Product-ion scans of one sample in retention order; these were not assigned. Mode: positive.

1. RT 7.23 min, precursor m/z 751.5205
123.013 -> 2
163.116 -> 2
178.110 -> 2
185.045 -> 2
216.919 -> 2
219.141 -> 2
226.951 -> 3
229.041 -> 2
244.097 -> 2
266.119 -> 2
333.039 -> 2
345.255 -> 2
352.228 -> 3
399.262 -> 2
399.361 -> 2
422.265 -> 2
443.146 -> 2
449.103 -> 3
457.885 -> 3
480.330 -> 2
495.286 -> 4
497.305 -> 3
531.322 -> 2
538.767 -> 2
584.323 -> 3
609.216 -> 2
683.732 -> 2
691.368 -> 2
697.422 -> 2
728.900 -> 2
739.416 -> 2
739.454 -> 2
749.236 -> 4
749.855 -> 2
750.000 -> 3
751.521 -> 100

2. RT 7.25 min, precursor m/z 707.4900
149.130 -> 1
199.145 -> 2
220.099 -> 1
227.979 -> 2
236.171 -> 1
286.176 -> 1
287.241 -> 1
301.217 -> 1
302.181 -> 1
306.031 -> 1
313.101 -> 1
325.164 -> 1
352.897 -> 1
373.157 -> 2
390.207 -> 1
425.247 -> 1
430.922 -> 2
478.204 -> 1
503.285 -> 1
519.316 -> 1
522.764 -> 1
539.376 -> 1
612.320 -> 1
614.898 -> 1
632.844 -> 1
636.299 -> 2
643.872 -> 1
653.778 -> 1
655.499 -> 1
680.935 -> 1
683.888 -> 1
698.440 -> 1
703.562 -> 2
703.942 -> 1
704.851 -> 1
707.491 -> 100

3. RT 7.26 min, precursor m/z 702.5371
133.086 -> 76
219.132 -> 36
221.143 -> 38
256.189 -> 33
285.237 -> 33
296.157 -> 38
303.234 -> 41
312.256 -> 38
352.239 -> 34
362.920 -> 33
377.153 -> 33
377.230 -> 35
379.163 -> 30
385.702 -> 41
466.533 -> 33
495.103 -> 40
503.299 -> 31
527.411 -> 34
528.170 -> 35
530.689 -> 30
533.260 -> 30
579.306 -> 42
599.981 -> 34
618.779 -> 33
659.823 -> 33
673.198 -> 34
676.895 -> 41
685.492 -> 31
686.081 -> 30
691.336 -> 35
692.331 -> 34
698.377 -> 30
699.431 -> 40
700.402 -> 42
700.503 -> 41
702.534 -> 100

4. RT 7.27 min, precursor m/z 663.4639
95.089 -> 2
130.154 -> 2
134.097 -> 2
184.091 -> 3
195.115 -> 2
203.156 -> 3
256.193 -> 5
257.182 -> 2
277.157 -> 2
284.222 -> 2
323.258 -> 2
336.225 -> 2
346.210 -> 2
349.172 -> 2
353.230 -> 3
368.219 -> 4
391.209 -> 3
405.081 -> 2
481.260 -> 3
505.261 -> 2
538.392 -> 2
538.831 -> 2
549.818 -> 3
597.502 -> 2
609.904 -> 2
615.244 -> 3
617.373 -> 2
627.349 -> 2
633.710 -> 2
634.793 -> 2
651.384 -> 2
656.906 -> 2
657.351 -> 3
659.598 -> 3
661.608 -> 3
663.463 -> 100

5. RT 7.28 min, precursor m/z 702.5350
133.083 -> 62
158.964 -> 59
175.108 -> 61
260.131 -> 59
267.169 -> 79
271.176 -> 71
295.082 -> 97
296.054 -> 51
304.837 -> 62
316.197 -> 66
322.003 -> 77
323.057 -> 71
352.228 -> 64
353.222 -> 72
375.182 -> 51
380.331 -> 74
383.127 -> 69
424.210 -> 66
427.290 -> 100
430.926 -> 64
444.459 -> 74
488.782 -> 61
499.279 -> 62
512.809 -> 71
538.258 -> 57
566.932 -> 84
580.158 -> 93
652.359 -> 62
685.508 -> 71
698.854 -> 64
699.329 -> 69
700.446 -> 85
702.530 -> 46

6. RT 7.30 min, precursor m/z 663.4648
125.093 -> 1
134.100 -> 1
158.959 -> 1
169.157 -> 1
170.094 -> 1
191.146 -> 1
198.090 -> 1
226.949 -> 1
239.104 -> 1
242.220 -> 1
256.195 -> 1
257.197 -> 2
262.141 -> 1
268.019 -> 1
283.227 -> 1
297.192 -> 1
298.969 -> 1
312.175 -> 1
335.156 -> 1
348.287 -> 1
368.225 -> 2
431.104 -> 1
436.851 -> 1
440.787 -> 1
493.196 -> 1
551.018 -> 1
571.971 -> 1
587.218 -> 1
599.460 -> 1
618.521 -> 1
624.446 -> 1
646.744 -> 1
651.958 -> 1
657.637 -> 1
660.585 -> 1
663.465 -> 100

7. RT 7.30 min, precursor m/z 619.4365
105.069 -> 5
113.107 -> 7
153.136 -> 6
195.085 -> 6
255.214 -> 5
293.198 -> 6
307.188 -> 5
320.890 -> 5
327.213 -> 5
349.164 -> 5
368.237 -> 7
381.784 -> 5
396.872 -> 5
436.206 -> 5
502.206 -> 5
532.874 -> 7
584.376 -> 5
604.441 -> 8
616.983 -> 5
617.369 -> 6
617.427 -> 4
619.437 -> 100

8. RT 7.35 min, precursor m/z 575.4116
146.103 -> 4
176.071 -> 4
229.116 -> 4
230.891 -> 5
248.166 -> 4
266.181 -> 4
315.143 -> 4
319.928 -> 4
323.143 -> 5
330.882 -> 5
350.221 -> 5
353.229 -> 4
360.864 -> 4
363.182 -> 4
373.176 -> 5
382.839 -> 5
394.860 -> 5
418.714 -> 5
442.321 -> 4
488.773 -> 5
505.310 -> 4
533.214 -> 6
545.514 -> 4
561.746 -> 5
561.996 -> 6
572.315 -> 10
573.100 -> 6
573.277 -> 6
573.892 -> 5
575.409 -> 100

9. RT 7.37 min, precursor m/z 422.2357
89.027 -> 9
105.073 -> 9
128.064 -> 9
139.148 -> 12
140.054 -> 9
160.115 -> 8
177.092 -> 9
178.074 -> 9
220.176 -> 9
220.945 -> 8
222.183 -> 8
225.895 -> 8
235.148 -> 11
242.911 -> 10
252.148 -> 9
264.139 -> 13
299.138 -> 8
303.200 -> 8
304.213 -> 9
304.914 -> 8
330.190 -> 11
332.205 -> 51
332.244 -> 8
333.206 -> 10
334.199 -> 8
341.207 -> 13
348.208 -> 16
349.210 -> 10
350.212 -> 56
351.215 -> 13
352.228 -> 13
384.176 -> 10
384.265 -> 8
405.198 -> 9
419.904 -> 8
422.230 -> 100

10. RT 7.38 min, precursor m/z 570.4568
93.066 -> 29
166.045 -> 28
203.179 -> 29
205.974 -> 33
221.140 -> 29
222.148 -> 29
226.949 -> 30
228.192 -> 43
256.879 -> 32
275.133 -> 29
280.304 -> 32
285.247 -> 35
293.140 -> 30
295.113 -> 32
311.259 -> 55
313.265 -> 66
314.278 -> 50
324.067 -> 40
334.214 -> 35
358.965 -> 33
371.233 -> 42
378.280 -> 33
406.288 -> 36
421.243 -> 33
430.931 -> 31
457.226 -> 32
476.843 -> 35
535.266 -> 32
538.245 -> 30
549.491 -> 30
550.487 -> 63
560.331 -> 31
567.288 -> 100
567.938 -> 32
568.293 -> 80
570.452 -> 71

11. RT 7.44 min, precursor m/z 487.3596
147.081 -> 7
156.051 -> 7
158.961 -> 6
169.090 -> 5
204.088 -> 5
215.132 -> 5
237.182 -> 7
314.173 -> 5
336.324 -> 5
354.890 -> 5
373.242 -> 5
375.853 -> 7
386.688 -> 5
392.112 -> 8
410.782 -> 5
416.282 -> 4
417.233 -> 5
419.183 -> 4
425.186 -> 5
436.776 -> 6
437.725 -> 6
439.330 -> 6
439.680 -> 5
441.502 -> 5
444.770 -> 7
454.281 -> 5
460.819 -> 5
461.983 -> 6
467.277 -> 6
468.345 -> 5
471.171 -> 6
484.159 -> 7
484.422 -> 5
484.860 -> 7
485.347 -> 7
487.361 -> 100

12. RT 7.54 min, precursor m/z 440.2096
114.055 -> 5
123.113 -> 6
133.104 -> 5
149.131 -> 6
152.062 -> 7
156.049 -> 38
157.049 -> 15
193.041 -> 5
195.151 -> 5
236.141 -> 5
268.140 -> 5
288.934 -> 6
333.239 -> 5
335.215 -> 5
336.817 -> 7
350.174 -> 5
351.177 -> 7
359.169 -> 6
368.189 -> 30
370.181 -> 7
370.210 -> 7
383.295 -> 8
394.176 -> 7
394.243 -> 5
422.204 -> 8
424.140 -> 7
438.255 -> 8
438.317 -> 8
440.209 -> 100

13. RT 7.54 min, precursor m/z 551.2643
140.054 -> 7
161.056 -> 7
221.137 -> 9
292.000 -> 7
299.059 -> 7
309.222 -> 9
310.262 -> 8
321.261 -> 9
391.068 -> 7
399.175 -> 7
413.210 -> 11
414.704 -> 8
449.230 -> 7
450.235 -> 10
452.261 -> 7
460.229 -> 7
460.291 -> 8
461.229 -> 16
463.210 -> 12
463.258 -> 10
464.216 -> 8
480.981 -> 8
489.218 -> 8
495.272 -> 8
505.185 -> 7
506.277 -> 9
518.237 -> 7
519.493 -> 8
523.271 -> 13
527.471 -> 8
530.089 -> 8
531.089 -> 7
534.261 -> 8
548.825 -> 11
549.494 -> 11
551.264 -> 100

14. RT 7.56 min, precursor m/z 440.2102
97.067 -> 4
143.009 -> 4
156.046 -> 28
157.053 -> 3
158.039 -> 7
159.966 -> 4
169.160 -> 3
171.112 -> 3
239.148 -> 4
288.917 -> 3
313.302 -> 4
348.205 -> 4
350.182 -> 8
352.184 -> 3
352.242 -> 4
354.222 -> 3
363.239 -> 4
364.317 -> 4
368.190 -> 21
368.286 -> 4
369.195 -> 7
369.246 -> 5
376.208 -> 4
381.065 -> 3
381.174 -> 4
386.719 -> 4
389.327 -> 4
408.743 -> 5
418.103 -> 3
423.280 -> 3
437.342 -> 4
437.746 -> 4
437.783 -> 4
438.244 -> 11
438.412 -> 4
440.209 -> 100

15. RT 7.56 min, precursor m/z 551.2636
160.934 -> 6
263.131 -> 7
264.162 -> 6
270.125 -> 7
304.101 -> 5
311.118 -> 5
321.924 -> 6
338.261 -> 6
371.214 -> 5
407.215 -> 5
412.761 -> 8
418.869 -> 6
421.200 -> 7
422.257 -> 6
435.268 -> 5
449.192 -> 6
449.230 -> 5
451.232 -> 10
461.232 -> 8
463.212 -> 5
477.230 -> 6
478.232 -> 7
491.240 -> 8
492.242 -> 6
493.245 -> 6
508.290 -> 8
518.214 -> 6
528.001 -> 12
528.994 -> 6
533.244 -> 7
536.220 -> 6
541.325 -> 6
549.249 -> 6
549.469 -> 6
549.510 -> 6
551.264 -> 100

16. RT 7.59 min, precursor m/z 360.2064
109.106 -> 6
125.062 -> 5
221.022 -> 5
226.942 -> 5
281.201 -> 5
283.214 -> 6
286.119 -> 7
302.099 -> 5
311.195 -> 5
341.299 -> 6
347.689 -> 5
357.240 -> 6
358.156 -> 5
360.206 -> 100

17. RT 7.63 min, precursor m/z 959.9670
162.063 -> 6
185.051 -> 7
207.115 -> 8
218.917 -> 7
226.943 -> 7
256.207 -> 7
319.739 -> 7
320.230 -> 6
396.251 -> 7
418.230 -> 7
469.750 -> 9
522.227 -> 7
533.237 -> 7
553.366 -> 8
586.471 -> 7
592.177 -> 8
597.692 -> 7
615.846 -> 7
617.497 -> 8
625.187 -> 6
650.795 -> 8
680.260 -> 7
713.719 -> 7
721.418 -> 7
798.505 -> 7
875.913 -> 6
895.859 -> 8
904.727 -> 8
908.083 -> 8
908.173 -> 7
908.905 -> 7
909.247 -> 8
910.904 -> 8
912.346 -> 6
913.230 -> 6
959.966 -> 100

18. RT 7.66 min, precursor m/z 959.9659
149.096 -> 6
159.061 -> 7
168.146 -> 6
185.164 -> 9
200.960 -> 10
226.958 -> 7
239.024 -> 7
239.231 -> 6
243.141 -> 8
321.157 -> 7
383.208 -> 6
419.068 -> 6
426.213 -> 8
449.302 -> 6
471.192 -> 8
485.246 -> 7
565.303 -> 7
568.492 -> 8
582.789 -> 8
703.240 -> 9
705.866 -> 7
708.332 -> 7
713.448 -> 7
726.425 -> 7
731.460 -> 7
818.305 -> 7
827.045 -> 8
849.774 -> 7
858.709 -> 7
894.781 -> 8
903.548 -> 6
910.273 -> 8
914.704 -> 7
956.557 -> 7
957.984 -> 10
959.958 -> 100

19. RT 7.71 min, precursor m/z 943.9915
132.987 -> 8
185.156 -> 11
197.111 -> 8
228.945 -> 8
230.087 -> 10
230.151 -> 9
257.135 -> 8
260.121 -> 9
263.128 -> 10
284.099 -> 8
309.211 -> 10
330.911 -> 8
380.261 -> 8
438.150 -> 9
474.273 -> 11
529.292 -> 8
565.195 -> 9
571.748 -> 9
572.076 -> 8
589.096 -> 8
625.282 -> 10
651.455 -> 8
660.355 -> 8
661.230 -> 8
679.171 -> 8
706.898 -> 10
763.487 -> 11
776.361 -> 8
787.967 -> 8
837.363 -> 8
851.383 -> 8
875.525 -> 8
877.045 -> 8
893.841 -> 12
933.948 -> 9
943.995 -> 100

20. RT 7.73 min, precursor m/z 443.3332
134.098 -> 8
173.010 -> 6
215.184 -> 8
217.121 -> 6
226.946 -> 11
267.137 -> 8
288.930 -> 5
295.117 -> 6
306.894 -> 8
352.225 -> 6
359.252 -> 9
365.161 -> 6
373.157 -> 7
375.063 -> 6
384.250 -> 7
388.202 -> 8
396.856 -> 7
405.326 -> 6
425.264 -> 6
429.271 -> 6
430.530 -> 7
440.266 -> 8
441.212 -> 5
443.333 -> 100

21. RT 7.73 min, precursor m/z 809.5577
93.072 -> 10
126.090 -> 8
128.953 -> 10
158.959 -> 8
167.116 -> 8
175.076 -> 8
180.084 -> 9
185.097 -> 11
190.088 -> 10
201.119 -> 11
217.089 -> 8
264.926 -> 11
289.170 -> 8
360.203 -> 12
371.249 -> 10
374.242 -> 8
385.226 -> 11
390.219 -> 8
412.870 -> 8
447.898 -> 9
531.310 -> 8
534.352 -> 12
545.328 -> 10
615.437 -> 9
652.436 -> 10
706.972 -> 11
726.436 -> 8
729.430 -> 10
731.294 -> 9
731.627 -> 10
738.286 -> 13
738.529 -> 9
751.927 -> 11
775.712 -> 10
803.761 -> 8
809.555 -> 100

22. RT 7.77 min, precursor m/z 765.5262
105.073 -> 6
144.135 -> 6
153.129 -> 6
155.066 -> 7
158.969 -> 7
171.138 -> 7
172.037 -> 7
201.127 -> 7
226.954 -> 11
342.174 -> 6
350.285 -> 11
352.233 -> 8
373.053 -> 6
398.857 -> 9
497.223 -> 7
506.071 -> 6
563.369 -> 8
567.245 -> 8
646.446 -> 7
657.361 -> 7
658.055 -> 6
665.962 -> 7
673.746 -> 7
694.338 -> 6
695.313 -> 8
703.262 -> 8
707.792 -> 7
717.446 -> 6
731.390 -> 6
744.599 -> 6
748.586 -> 7
756.256 -> 6
761.328 -> 6
762.464 -> 9
763.339 -> 7
765.531 -> 100

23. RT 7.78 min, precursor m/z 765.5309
140.063 -> 4
158.964 -> 6
176.081 -> 5
226.950 -> 10
257.237 -> 4
293.174 -> 4
352.244 -> 4
354.233 -> 5
368.760 -> 4
420.349 -> 4
445.790 -> 5
474.577 -> 4
506.241 -> 4
507.205 -> 4
512.341 -> 4
520.233 -> 4
556.268 -> 5
565.644 -> 4
583.429 -> 4
596.330 -> 4
597.074 -> 4
597.298 -> 5
612.216 -> 6
675.436 -> 4
678.393 -> 4
696.869 -> 7
696.910 -> 5
700.878 -> 5
710.899 -> 5
735.507 -> 5
736.453 -> 4
747.415 -> 4
762.459 -> 7
763.450 -> 4
763.875 -> 4
765.532 -> 100

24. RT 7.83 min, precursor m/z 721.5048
175.955 -> 2
226.955 -> 3
233.159 -> 2
297.086 -> 2
301.210 -> 2
313.274 -> 2
331.215 -> 2
352.240 -> 2
366.269 -> 2
371.238 -> 2
374.204 -> 2
374.246 -> 2
378.919 -> 2
400.333 -> 2
412.284 -> 2
420.300 -> 2
425.254 -> 2
476.135 -> 2
509.251 -> 3
516.824 -> 2
540.788 -> 2
575.767 -> 2
579.211 -> 2
606.282 -> 2
638.837 -> 2
648.836 -> 2
652.665 -> 2
689.443 -> 2
704.466 -> 2
711.419 -> 2
718.420 -> 2
718.466 -> 2
718.564 -> 3
719.455 -> 2
719.564 -> 2
721.506 -> 100

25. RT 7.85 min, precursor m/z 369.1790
113.022 -> 9
144.979 -> 4
145.015 -> 5
157.015 -> 5
190.058 -> 5
231.151 -> 5
257.163 -> 3
258.285 -> 5
259.117 -> 5
279.148 -> 9
288.129 -> 4
299.152 -> 5
301.177 -> 6
306.080 -> 6
329.236 -> 5
335.685 -> 5
346.251 -> 4
350.680 -> 6
367.234 -> 6
369.179 -> 100

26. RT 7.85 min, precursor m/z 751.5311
107.047 -> 8
145.054 -> 10
155.071 -> 10
189.173 -> 8
195.135 -> 12
237.216 -> 6
313.266 -> 10
350.240 -> 6
353.118 -> 7
353.234 -> 8
363.281 -> 8
368.221 -> 12
369.222 -> 14
399.211 -> 7
417.925 -> 7
432.266 -> 6
466.538 -> 8
469.910 -> 9
478.318 -> 7
494.909 -> 6
495.287 -> 14
497.299 -> 24
498.313 -> 15
509.125 -> 7
533.242 -> 8
577.282 -> 8
589.459 -> 8
617.389 -> 7
662.787 -> 7
663.422 -> 8
696.874 -> 7
705.216 -> 7
713.310 -> 7
732.004 -> 7
749.444 -> 8
751.529 -> 100

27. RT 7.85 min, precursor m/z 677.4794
121.101 -> 6
169.092 -> 8
185.010 -> 6
202.994 -> 7
256.189 -> 11
312.661 -> 9
319.135 -> 7
323.119 -> 7
330.205 -> 6
336.930 -> 7
342.270 -> 8
372.197 -> 8
372.258 -> 7
391.173 -> 7
410.318 -> 6
412.191 -> 6
489.218 -> 8
503.804 -> 7
509.419 -> 5
540.876 -> 7
570.868 -> 8
583.804 -> 7
589.101 -> 7
611.852 -> 7
638.415 -> 6
655.261 -> 7
674.347 -> 7
674.402 -> 6
677.479 -> 100

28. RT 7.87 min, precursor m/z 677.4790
136.081 -> 2
142.104 -> 2
163.146 -> 2
196.946 -> 2
200.961 -> 2
211.061 -> 2
226.952 -> 3
240.174 -> 2
242.917 -> 2
256.190 -> 2
261.204 -> 2
285.177 -> 2
311.181 -> 2
386.246 -> 2
411.735 -> 2
424.250 -> 3
429.148 -> 2
462.471 -> 2
494.019 -> 2
502.813 -> 2
538.337 -> 2
548.363 -> 2
551.229 -> 2
561.213 -> 2
562.279 -> 2
578.928 -> 2
609.059 -> 2
612.350 -> 2
623.800 -> 2
625.192 -> 2
642.929 -> 2
654.385 -> 2
658.919 -> 2
670.923 -> 2
673.872 -> 2
677.478 -> 100

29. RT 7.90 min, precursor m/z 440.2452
119.092 -> 9
141.087 -> 11
147.113 -> 11
169.012 -> 8
183.120 -> 8
197.063 -> 11
214.146 -> 8
227.146 -> 9
254.157 -> 13
267.801 -> 11
304.369 -> 8
306.226 -> 9
341.203 -> 9
348.195 -> 11
350.212 -> 30
352.220 -> 17
368.223 -> 33
369.227 -> 11
374.201 -> 12
382.243 -> 9
384.256 -> 21
385.140 -> 9
385.241 -> 9
386.213 -> 10
393.224 -> 9
394.184 -> 10
402.187 -> 11
403.329 -> 9
408.245 -> 9
420.161 -> 10
428.863 -> 9
437.729 -> 11
438.248 -> 37
438.285 -> 28
438.500 -> 14
440.245 -> 100

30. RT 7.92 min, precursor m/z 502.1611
93.075 -> 2
129.071 -> 2
134.096 -> 3
136.127 -> 2
141.066 -> 2
166.072 -> 3
175.152 -> 2
180.090 -> 2
191.929 -> 2
226.951 -> 2
227.148 -> 5
266.113 -> 2
286.220 -> 2
290.248 -> 2
300.920 -> 2
304.247 -> 2
305.225 -> 2
310.848 -> 2
336.198 -> 5
337.198 -> 4
350.214 -> 4
351.222 -> 14
352.218 -> 2
408.215 -> 2
414.139 -> 2
415.195 -> 2
429.965 -> 2
430.140 -> 15
431.141 -> 6
432.138 -> 21
432.333 -> 2
433.145 -> 2
434.119 -> 2
482.742 -> 2
494.254 -> 2
502.161 -> 100

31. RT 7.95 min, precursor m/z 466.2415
125.075 -> 5
175.095 -> 5
183.045 -> 4
208.990 -> 7
216.134 -> 4
226.945 -> 4
237.967 -> 4
239.126 -> 5
242.285 -> 5
254.207 -> 5
255.180 -> 4
279.236 -> 5
282.193 -> 4
310.181 -> 5
324.200 -> 5
329.179 -> 5
337.237 -> 7
350.207 -> 6
350.262 -> 8
353.226 -> 4
378.250 -> 7
379.250 -> 10
380.250 -> 6
396.255 -> 43
397.254 -> 12
399.310 -> 5
409.250 -> 6
417.197 -> 5
418.291 -> 5
418.784 -> 5
422.666 -> 5
444.149 -> 6
444.270 -> 5
451.346 -> 5
463.191 -> 5
466.240 -> 100

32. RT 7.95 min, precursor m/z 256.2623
132.082 -> 4
139.073 -> 5
158.152 -> 4
166.168 -> 4
168.971 -> 4
172.171 -> 4
190.981 -> 4
198.006 -> 7
203.150 -> 7
207.170 -> 4
214.015 -> 4
235.954 -> 4
256.263 -> 100

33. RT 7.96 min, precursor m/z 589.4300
109.104 -> 3
158.966 -> 3
164.144 -> 4
170.064 -> 3
171.039 -> 4
200.143 -> 4
248.938 -> 4
251.170 -> 3
254.102 -> 3
263.125 -> 3
291.130 -> 5
320.184 -> 3
332.219 -> 3
333.283 -> 3
347.185 -> 3
371.659 -> 3
381.267 -> 3
393.220 -> 3
408.317 -> 4
438.291 -> 3
443.210 -> 3
443.843 -> 3
475.175 -> 3
514.330 -> 3
538.850 -> 3
579.838 -> 4
582.823 -> 3
587.133 -> 2
587.294 -> 3
589.426 -> 100

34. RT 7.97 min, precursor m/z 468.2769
102.023 -> 8
111.113 -> 7
121.100 -> 7
125.108 -> 8
130.070 -> 7
165.123 -> 6
173.133 -> 5
193.105 -> 7
203.179 -> 7
205.224 -> 7
220.102 -> 8
240.198 -> 9
242.284 -> 9
255.178 -> 11
296.212 -> 8
300.199 -> 6
330.907 -> 6
334.119 -> 6
345.141 -> 6
350.224 -> 7
352.243 -> 7
354.278 -> 7
366.230 -> 6
378.246 -> 21
394.876 -> 8
396.253 -> 41
396.289 -> 15
397.255 -> 13
398.249 -> 6
418.352 -> 7
427.134 -> 7
464.198 -> 8
465.296 -> 6
466.244 -> 27
466.532 -> 83
468.276 -> 100

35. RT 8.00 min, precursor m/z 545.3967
87.025 -> 5
130.070 -> 5
188.137 -> 5
207.216 -> 7
226.952 -> 5
230.922 -> 6
242.921 -> 5
284.105 -> 5
286.099 -> 5
324.203 -> 6
329.200 -> 6
343.222 -> 5
349.181 -> 4
362.227 -> 5
409.178 -> 6
440.240 -> 6
454.502 -> 5
456.260 -> 6
472.771 -> 6
480.466 -> 6
498.478 -> 6
501.493 -> 7
503.822 -> 5
507.499 -> 7
511.261 -> 8
522.287 -> 6
525.508 -> 5
535.317 -> 5
538.813 -> 5
543.349 -> 22
543.409 -> 7
545.401 -> 100

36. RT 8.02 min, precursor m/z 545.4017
159.021 -> 1
164.150 -> 1
198.048 -> 1
199.021 -> 1
216.090 -> 2
226.946 -> 2
276.942 -> 1
313.386 -> 2
321.939 -> 1
324.881 -> 1
329.847 -> 1
333.196 -> 1
338.188 -> 1
349.183 -> 2
350.218 -> 1
394.168 -> 1
398.904 -> 1
427.846 -> 1
430.881 -> 1
458.972 -> 1
479.563 -> 1
480.483 -> 1
489.491 -> 2
498.487 -> 5
499.360 -> 1
499.493 -> 1
502.835 -> 1
507.469 -> 1
509.251 -> 1
526.999 -> 1
535.308 -> 1
542.001 -> 1
542.341 -> 1
543.216 -> 1
543.352 -> 16
545.401 -> 100

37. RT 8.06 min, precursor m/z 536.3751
177.113 -> 2
178.166 -> 2
193.166 -> 2
221.140 -> 2
228.054 -> 2
262.073 -> 2
305.286 -> 2
323.133 -> 2
327.202 -> 2
328.165 -> 2
353.197 -> 2
362.890 -> 2
434.898 -> 2
460.372 -> 2
464.151 -> 2
464.262 -> 2
464.353 -> 51
465.356 -> 16
466.355 -> 11
467.353 -> 4
467.420 -> 2
470.333 -> 2
481.253 -> 2
481.684 -> 2
497.276 -> 2
497.804 -> 2
509.238 -> 2
509.530 -> 2
523.420 -> 2
528.446 -> 2
528.505 -> 2
533.317 -> 2
534.336 -> 3
534.622 -> 2
534.811 -> 2
536.377 -> 100

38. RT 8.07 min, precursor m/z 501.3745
137.030 -> 7
157.017 -> 8
158.961 -> 6
175.111 -> 6
194.094 -> 6
226.950 -> 21
229.168 -> 5
239.231 -> 7
243.986 -> 6
263.122 -> 6
277.187 -> 6
288.913 -> 7
294.934 -> 6
306.860 -> 6
309.036 -> 6
351.209 -> 6
352.232 -> 6
353.234 -> 6
371.168 -> 7
384.184 -> 5
397.142 -> 6
400.739 -> 7
411.105 -> 8
424.239 -> 6
425.664 -> 7
431.135 -> 6
440.219 -> 7
444.669 -> 6
453.209 -> 8
456.877 -> 9
463.225 -> 6
471.296 -> 7
492.560 -> 6
495.790 -> 8
499.266 -> 6
501.375 -> 100

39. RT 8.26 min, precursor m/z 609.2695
134.093 -> 4
334.152 -> 4
353.221 -> 3
379.175 -> 3
403.449 -> 3
417.754 -> 4
459.256 -> 5
462.197 -> 5
464.764 -> 3
468.190 -> 3
474.733 -> 3
477.229 -> 4
477.826 -> 4
486.264 -> 3
489.255 -> 5
494.265 -> 4
503.255 -> 9
505.266 -> 3
521.220 -> 8
531.245 -> 5
533.246 -> 3
533.348 -> 3
535.234 -> 3
550.259 -> 12
559.227 -> 9
585.893 -> 4
591.262 -> 6
592.076 -> 3
592.256 -> 5
593.263 -> 3
606.387 -> 7
606.864 -> 6
607.248 -> 3
607.347 -> 4
607.395 -> 8
609.269 -> 100

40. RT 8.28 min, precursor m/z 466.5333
177.012 -> 6
177.113 -> 7
198.001 -> 6
240.112 -> 8
259.015 -> 6
263.199 -> 6
268.270 -> 7
287.187 -> 7
352.236 -> 7
353.264 -> 6
376.239 -> 5
380.253 -> 7
396.249 -> 6
421.219 -> 6
426.677 -> 6
451.359 -> 7
453.959 -> 7
463.349 -> 10
464.048 -> 7
464.193 -> 6
466.534 -> 100

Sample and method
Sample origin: Cyanobacteria
Instrument: maXis
Preparation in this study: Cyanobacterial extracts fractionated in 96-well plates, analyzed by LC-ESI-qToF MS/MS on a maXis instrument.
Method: LC-ESI-qToF MS/MS, maXis
Title: Cyanobacteria
MassIVE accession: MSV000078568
